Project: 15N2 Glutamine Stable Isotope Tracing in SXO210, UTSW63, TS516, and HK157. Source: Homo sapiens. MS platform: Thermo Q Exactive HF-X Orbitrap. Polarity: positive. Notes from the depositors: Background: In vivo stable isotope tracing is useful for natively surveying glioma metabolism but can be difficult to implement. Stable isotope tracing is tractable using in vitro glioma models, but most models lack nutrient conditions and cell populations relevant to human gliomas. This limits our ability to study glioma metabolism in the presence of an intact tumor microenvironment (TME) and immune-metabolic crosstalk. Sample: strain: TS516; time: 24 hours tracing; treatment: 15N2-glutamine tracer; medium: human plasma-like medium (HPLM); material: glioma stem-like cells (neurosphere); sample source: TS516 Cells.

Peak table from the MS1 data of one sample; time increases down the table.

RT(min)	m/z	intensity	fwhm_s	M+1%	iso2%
12.84	361.028	8.0e4	9	-	-
12.84	276.070	7.6e4	11	-	-
12.84	501.958	3.5e4	7	-	-
12.84	597.946	3.4e4	11	-	-
12.84	397.987	3.3e4	7	-	-
12.84	410.002	3.1e4	12	-	-
12.84	167.048	2.4e4	16	-	-
12.84	188.908	2.3e4	28	-	-
12.86	123.055	3.4e5	261	-	-
12.86	140.985	1.9e5	42	-	-
12.86	388.021	8.9e4	11	-	-
12.86	129.102	5.8e4	21	-	-
12.86	258.060	5.7e4	11	-	-
12.86	286.054	4.9e4	9	-	-
12.86	425.977	4.7e4	11	-	-
12.86	232.060	4.5e4	48	-	-
12.86	147.078	3.4e4	19	-	-
12.86	149.059	3.2e4	12	-	-
12.88	383.010	4.2e4	6	-	-
12.88	167.106	3.1e4	9	-	-
12.90	128.070	6.1e4	8	-	-
12.90	394.874	3.9e4	13	-	-
12.90	115.050	2.8e4	14	-	-
12.92	281.050	3.5e4	28	-	-
12.92	338.907	3.2e4	8	-	-
12.92	121.101	2.6e4	42	-	-
12.94	191.076	7.6e4	19	-	-
12.94	167.996	6.1e4	27	-	-
12.94	226.179	4.7e4	61	-	-
12.94	206.066	2.6e4	42	-	-
12.96	148.116	1.0e5	18	-	-
12.96	363.045	5.6e4	15	-	-
12.96	405.198	5.0e4	51	-	-
12.96	352.970	3.9e4	30	-	-
12.96	90.074	3.8e4	8	-	-
12.96	169.094	3.7e4	9	-	-
12.96	422.863	2.2e4	34	-	-
12.97	254.979	9.3e4	36	-	-
12.97	125.107	4.1e4	14	-	-
12.97	316.953	3.7e4	11	-	-
12.97	292.934	3.6e4	40	-	-
12.97	385.027	3.2e4	18	-	-
12.97	150.026	2.8e4	97	-	-
12.99	153.063	6.4e4	63	-	-
12.99	285.068	5.7e4	42	-	-
12.99	240.094	3.2e4	64	-	-
12.99	307.017	3.0e4	23	-	-
13.01	126.970	2.9e5	36	-	-
13.01	250.024	1.6e5	32	-	-
13.01	172.975	8.7e4	33	-	-
13.01	113.070	5.5e4	20	-	-
13.01	449.112	3.4e4	34	-	-
13.01	178.986	3.4e4	41	-	-
13.01	207.050	3.4e4	15	-	-
13.01	132.084	3.2e4	11	-	-
13.01	299.942	3.1e4	39	-	-
13.01	143.106	3.0e4	8	-	-
13.01	355.010	3.0e4	37	-	-
13.01	157.097	2.8e4	12	-	-
13.01	108.044	2.3e4	19	-	-
13.03	136.061	2.0e5	98	-	-
13.03	74.097	8.0e4	32	-	-
13.03	270.953	6.1e4	34	-	-
13.03	145.097	5.7e4	30	-	-
13.03	139.111	5.2e4	71	-	-
13.03	144.065	4.7e4	50	-	-
13.03	232.997	3.2e4	42	-	-
13.03	386.151	2.9e4	22	-	-
13.03	84.063	2.9e4	19	-	-
13.05	150.112	3.2e5	262	-	-
13.05	345.085	4.5e4	16	-	-
13.05	184.073	3.1e4	12	-	-
13.05	139.050	2.8e4	12	-	-
13.09	352.936	3.1e4	109	-	-
13.09	160.096	3.1e4	29	-	-
13.09	121.101	2.7e4	13	-	-
13.09	390.981	2.5e4	25	-	-
13.09	269.098	2.4e4	12	-	-
13.11	157.133	5.5e4	12	-	-
13.11	153.980	3.0e4	32	-	-
13.11	139.075	2.4e4	14	-	-
13.11	454.867	2.2e4	18	-	-
13.13	134.936	3.2e4	36	-	-
13.13	171.131	2.8e4	18	-	-
13.13	337.941	2.7e4	14	-	-
13.13	82.945	2.5e4	18	-	-
13.15	338.907	3.0e4	23	-	-
13.15	72.044	2.5e4	23	-	-
13.17	122.078	8.7e4	15	-	-
13.17	75.056	5.0e4	7	-	-
13.17	334.910	3.9e4	47	-	-
13.17	177.086	2.9e4	9	-	-
13.17	336.943	2.9e4	18	-	-
13.19	447.114	2.7e5	269	-	-
13.19	316.949	5.6e4	9	-	-
13.19	115.094	3.3e4	26	-	-
13.19	220.924	2.4e4	23	-	-
13.19	478.905	2.2e4	11	-	-
13.19	112.039	2.2e4	14	-	-
13.21	394.946	3.9e4	15	-	-
13.21	252.048	3.7e4	16	-	-
13.23	219.026	4.7e4	16	-	-
13.23	228.231	3.6e4	51	-	-
13.23	476.795	2.9e4	18	-	-
13.23	83.049	2.4e4	8	-	-
13.25	159.076	4.6e4	111	-	-
13.25	98.060	4.0e4	49	-	-
13.25	201.071	2.6e4	11	-	-
13.27	163.017	6.4e4	21	-	-
13.27	224.833	5.4e4	8	-	-
13.27	432.084	3.7e4	55	-	-
13.27	186.039	2.7e4	15	-	-
13.27	810.740	2.5e4	14	-	-
13.27	337.932	2.2e4	42	-	-
13.29	510.837	2.8e4	28	-	-
13.29	281.050	2.8e4	14	-	-
13.29	300.860	2.7e4	36	-	-
13.29	110.071	2.3e4	11	-	-
13.31	465.141	6.8e4	16	-	-
13.31	297.081	4.1e4	72	-	-
13.31	356.890	3.2e4	15	-	-
13.31	319.930	3.1e4	11	-	-
13.31	299.943	3.0e4	11	-	-
13.31	480.851	2.2e4	9	-	-
13.33	193.001	6.2e4	86	-	-
13.33	370.120	3.1e4	12	-	-
13.33	139.050	3.1e4	16	-	-
13.33	214.983	3.1e4	19	-	-
13.33	85.051	2.8e4	39	-	-
13.33	110.060	2.4e4	28	-	-
13.34	391.909	1.3e5	148	-	-
13.34	786.781	4.6e4	53	-	-
13.34	138.074	2.5e4	29	-	-
13.34	473.899	2.3e4	12	-	-
13.36	468.853	2.6e5	173	-	-
13.36	453.879	6.7e4	49	-	-
13.36	170.096	5.3e4	36	-	-
13.36	352.970	4.1e4	11	-	-
13.36	356.068	3.1e4	8	-	-
13.36	455.813	3.1e4	22	-	-
13.36	542.813	2.8e4	34	-	-
13.36	151.116	2.5e4	11	-	-
13.38	95.060	2.9e5	380	-	-
13.38	293.933	7.9e4	11	-	-
13.38	312.898	7.1e4	11	-	-
13.38	100.075	6.7e4	77	-	-
13.38	419.314	3.7e4	48	-	-
13.38	383.216	3.6e4	69	-	-
13.38	338.340	3.6e4	9	-	-
13.38	494.848	3.5e4	83	-	-
13.38	195.087	2.9e4	11	-	-
13.38	338.935	2.3e4	15	-	-
13.38	92.057	2.2e4	11	-	-
13.40	175.113	1.3e5	12	-	-
13.40	224.834	8.5e4	28	-	-
13.40	376.898	5.5e4	85	-	-
13.40	175.104	4.9e4	12	-	-
13.40	72.081	4.1e4	85	-	-
13.40	179.990	4.0e4	26	-	-
13.40	97.076	3.7e4	55	-	-
13.40	263.081	2.8e4	6	-	-
13.40	313.174	2.3e4	11	-	-
13.42	268.131	3.8e4	26	-	-
13.42	300.940	2.8e4	15	-	-
13.42	398.849	2.7e4	33	-	-
13.42	215.027	2.6e4	15	-	-
13.42	82.945	2.5e4	9	-	-
13.42	480.851	2.4e4	9	-	-
13.42	274.943	2.3e4	22	-	-
13.44	175.122	1.7e5	13	-	-
13.44	175.077	1.3e5	19	-	-
13.44	190.107	8.1e4	137	-	-
13.44	122.056	6.0e4	47	-	-
13.44	391.875	5.7e4	15	-	-
13.44	122.106	5.5e4	21	-	-
13.44	175.105	4.6e4	23	-	-
13.44	202.068	3.3e4	69	-	-
13.46	175.121	2.5e5	9	-	-
13.46	158.092	1.7e5	26	-	-
13.46	130.097	1.7e5	30	-	-
13.46	175.125	1.3e5	21	-	-
13.46	296.925	8.0e4	86	-	-
13.46	175.130	5.2e4	12	-	-
13.46	341.017	4.6e4	110	-	-
13.48	175.123	2.1e5	16	-	-
13.48	438.839	1.1e5	96	-	-
13.48	111.091	8.6e4	34	-	-
13.48	375.901	7.1e4	82	-	-
13.48	175.108	6.0e4	12	-	-
13.48	222.984	5.2e4	23	-	-
13.48	802.754	4.1e4	25	-	-
13.48	115.086	3.4e4	18	-	-
13.48	124.058	2.9e4	26	-	-
13.48	337.940	2.8e4	20	-	-
13.48	89.107	2.8e4	13	-	-
13.48	134.117	2.6e4	5	-	-
13.48	241.010	2.3e4	14	-	-
13.50	175.075	1.6e5	25	-	-
13.50	431.083	1.2e5	77	-	-
13.50	406.849	7.7e4	46	-	-
13.50	197.100	6.0e4	14	-	-
13.50	332.047	4.2e4	16	-	-
13.50	454.876	4.1e4	53	-	-
13.50	169.133	3.9e4	72	-	-
13.50	219.082	3.8e4	19	-	-
13.50	167.048	3.3e4	12	-	-
13.50	300.860	3.2e4	67	-	-
13.50	110.071	2.9e4	29	-	-
13.50	129.102	2.7e4	14	-	-
13.50	200.102	2.5e4	8	-	-
13.50	77.625	2.4e4	30	-	-
13.50	142.086	2.3e4	10	-	-
13.52	125.071	5.6e4	13	-	-
13.52	296.101	3.4e4	19	-	-
13.54	244.932	4.9e4	68	-	-
13.54	158.165	4.3e4	23	-	-
13.54	194.997	3.5e4	50	-	-
13.54	438.882	3.0e4	33	-	-
13.54	260.906	2.8e4	27	-	-
13.54	393.907	2.7e4	12	-	-
13.54	149.059	2.5e4	9	-	-
13.56	369.120	1.1e5	145	-	-
13.56	469.852	5.8e4	19	-	-
13.56	310.200	4.8e4	27	-	-
13.56	650.392	3.9e4	13	-	-
13.56	200.893	3.8e4	62	-	-
13.56	454.856	3.1e4	40	-	-
13.56	89.055	2.6e4	275	-	-
13.56	672.408	2.4e4	15	-	-
13.56	147.076	2.3e4	8	-	-
13.58	317.933	1.5e5	140	-	-
13.58	257.966	1.4e5	96	-	-
13.58	176.115	1.3e5	26	-	-
13.58	264.010	1.3e5	95	-	-
13.58	221.016	1.3e5	78	-	-
13.58	224.834	9.5e4	34	-	-
13.58	367.910	9.0e4	97	-	-
13.58	448.115	7.8e4	101	-	-
13.58	496.866	7.3e4	78	-	-
13.58	124.039	7.2e4	41	-	-
13.58	75.056	6.8e4	9	-	-
13.58	556.852	5.8e4	28	-	-
13.58	262.887	4.6e4	9	-	-
13.58	177.122	4.3e4	13	-	-
13.58	175.134	3.2e4	20	-	-
13.58	110.060	2.5e4	7	-	-
13.58	118.063	2.3e4	27	-	-
13.58	378.873	2.1e4	12	-	-
13.60	143.039	9.8e4	98	-	-
13.60	239.026	8.5e4	88	-	-
13.60	339.969	5.7e4	27	-	-
13.60	109.076	5.6e4	42	-	-
13.60	179.990	4.8e4	5	-	-
13.60	290.268	4.6e4	26	-	-
13.60	338.907	4.5e4	8	-	-
13.60	276.195	3.6e4	16	-	-
13.60	432.886	3.0e4	47	-	-
13.60	142.044	2.7e4	18	-	-
13.60	159.112	2.6e4	51	-	-
13.60	395.943	2.6e4	37	-	-
13.60	420.923	2.6e4	7	-	-
13.62	123.084	2.2e5	112	-	-
13.62	409.920	9.5e4	97	-	-
13.62	257.931	9.1e4	11	-	-
13.62	297.959	6.3e4	23	-	-
13.62	375.007	4.5e4	44	-	-
13.62	195.122	4.0e4	9	-	-
13.62	545.996	3.5e4	37	-	-
13.62	214.983	3.5e4	57	-	-
13.62	373.953	2.9e4	71	-	-
13.62	510.821	2.6e4	23	-	-
13.62	178.035	2.5e4	15	-	-
13.62	674.759	2.4e4	22	-	-
13.64	198.000	2.3e5	110	-	-
13.64	378.899	8.8e4	97	-	-
13.64	96.044	5.8e4	40	-	-
13.64	314.145	3.7e4	69	-	-
13.64	85.051	3.7e4	22	-	-
13.64	163.037	3.4e4	18	-	-
13.64	370.120	2.6e4	25	-	-
13.64	111.080	2.4e4	8	-	-
13.64	476.795	2.3e4	26	-	-
13.64	202.107	2.2e4	9	-	-
13.66	222.083	6.7e4	46	-	-
13.66	345.086	5.4e4	23	-	-
13.66	118.068	4.3e4	53	-	-
13.66	477.871	4.2e4	68	-	-
13.66	224.062	3.6e4	27	-	-
13.66	676.798	3.0e4	47	-	-
13.66	328.159	2.8e4	27	-	-
13.66	155.106	2.5e4	11	-	-
13.66	131.129	2.5e4	8	-	-
13.66	276.977	2.4e4	25	-	-
13.68	454.813	1.2e5	96	-	-
13.68	495.881	6.1e4	26	-	-
13.68	461.898	5.0e4	34	-	-
13.68	262.977	4.8e4	15	-	-
13.68	512.842	4.8e4	32	-	-
13.68	404.175	4.0e4	14	-	-
13.68	388.991	3.6e4	131	-	-
13.68	112.112	2.3e4	13	-	-
13.69	102.091	2.0e5	143	-	-
13.69	434.866	4.1e4	41	-	-
13.69	317.003	3.1e4	22	-	-
13.69	355.010	2.7e4	11	-	-
13.69	251.053	2.6e4	19	-	-
13.69	263.081	2.5e4	11	-	-
13.69	156.990	2.4e4	7	-	-
13.71	372.099	5.8e4	20	-	-
13.71	149.044	5.1e4	68	-	-
13.71	175.106	3.8e4	12	-	-
13.71	168.945	3.6e4	41	-	-
13.71	299.923	3.4e4	51	-	-
13.71	107.085	2.6e4	26	-	-
13.73	452.879	2.9e5	170	-	-
13.73	464.141	2.2e5	225	-	-
13.73	81.070	1.9e5	341	-	-
13.73	558.787	4.5e4	54	-	-
13.73	299.060	4.1e4	21	-	-
13.73	240.093	3.4e4	53	-	-
13.73	82.026	2.5e4	9	-	-
13.73	121.101	2.4e4	25	-	-
13.75	454.867	3.8e4	32	-	-
13.75	105.042	2.8e4	9	-	-
13.75	85.028	2.5e4	12	-	-
13.75	337.941	2.4e4	13	-	-
13.75	134.081	2.4e4	15	-	-
13.75	143.106	2.3e4	9	-	-
13.77	111.055	1.1e5	57	-	-
13.77	355.068	9.5e4	195	-	-
13.77	536.858	4.8e4	35	-	-
13.77	88.021	4.1e4	46	-	-
13.77	180.903	4.1e4	20	-	-
13.77	112.075	3.0e4	14	-	-
13.77	128.081	2.4e4	11	-	-
13.77	115.086	2.3e4	13	-	-
13.77	356.891	2.2e4	26	-	-
13.79	91.054	2.1e5	229	-	-
13.79	652.840	4.3e4	14	-	-
13.79	253.043	2.7e4	18	-	-
13.81	281.966	1.5e5	136	-	-
13.81	122.106	7.3e4	69	-	-
13.81	706.767	5.6e4	42	-	-
13.81	373.097	5.0e4	11	-	-
13.81	278.902	3.8e4	93	-	-
13.81	104.107	3.5e4	37	-	-
13.81	386.152	3.2e4	26	-	-
13.81	606.368	2.8e4	18	-	-
13.81	184.073	2.6e4	13	-	-
13.81	416.912	2.4e4	20	-	-
13.83	227.060	1.3e5	104	-	-
13.83	144.065	5.1e4	49	-	-
13.83	373.944	2.7e4	28	-	-
13.83	395.935	2.2e4	13	-	-
13.85	170.128	3.2e5	248	-	-
13.85	158.153	4.7e4	43	-	-
13.85	294.876	2.9e4	40	-	-
13.87	295.102	1.6e5	170	-	-
13.87	138.057	1.4e5	11	-	-
13.87	376.970	6.2e4	76	-	-
13.87	454.875	4.2e4	19	-	-
13.87	72.081	3.9e4	40	-	-
13.87	826.713	3.7e4	29	-	-
13.87	83.061	3.1e4	9	-	-
13.87	186.081	3.0e4	98	-	-
13.87	200.967	2.7e4	6	-	-
13.89	245.070	5.4e4	53	-	-
13.89	179.990	4.5e4	48	-	-
13.89	224.062	3.6e4	8	-	-
13.89	142.035	3.3e4	6	-	-
13.89	460.821	2.9e4	25	-	-
13.91	207.158	4.0e4	30	-	-
13.91	674.760	3.0e4	19	-	-
13.91	395.943	2.9e4	16	-	-
13.91	438.882	2.8e4	8	-	-
13.91	122.088	2.6e4	26	-	-
13.93	430.087	1.6e5	235	-	-
13.93	280.982	1.2e5	123	-	-
13.93	315.969	8.5e4	116	-	-
13.93	317.055	3.8e4	19	-	-
13.93	237.992	3.4e4	36	-	-
13.93	275.923	3.1e4	23	-	-
13.93	250.037	2.9e4	50	-	-
13.93	141.065	2.8e4	15	-	-
13.93	115.050	2.2e4	14	-	-
13.95	375.936	3.5e5	174	18	-
13.95	357.980	6.3e4	58	-	-
13.95	360.863	4.5e4	74	-	-
13.95	164.929	3.1e4	39	-	-
13.95	120.011	3.0e4	8	-	-
13.95	420.831	2.1e4	18	-	-
13.97	74.060	3.2e5	232	-	-
13.97	216.011	7.3e4	73	-	-
13.97	213.159	3.7e4	43	-	-
13.97	208.934	2.8e4	21	-	-
13.97	167.079	2.2e4	14	-	-
13.99	276.907	3.4e4	12	-	-
13.99	276.195	2.7e4	16	-	-
13.99	156.113	2.6e4	6	-	-
13.99	393.907	2.6e4	13	-	-
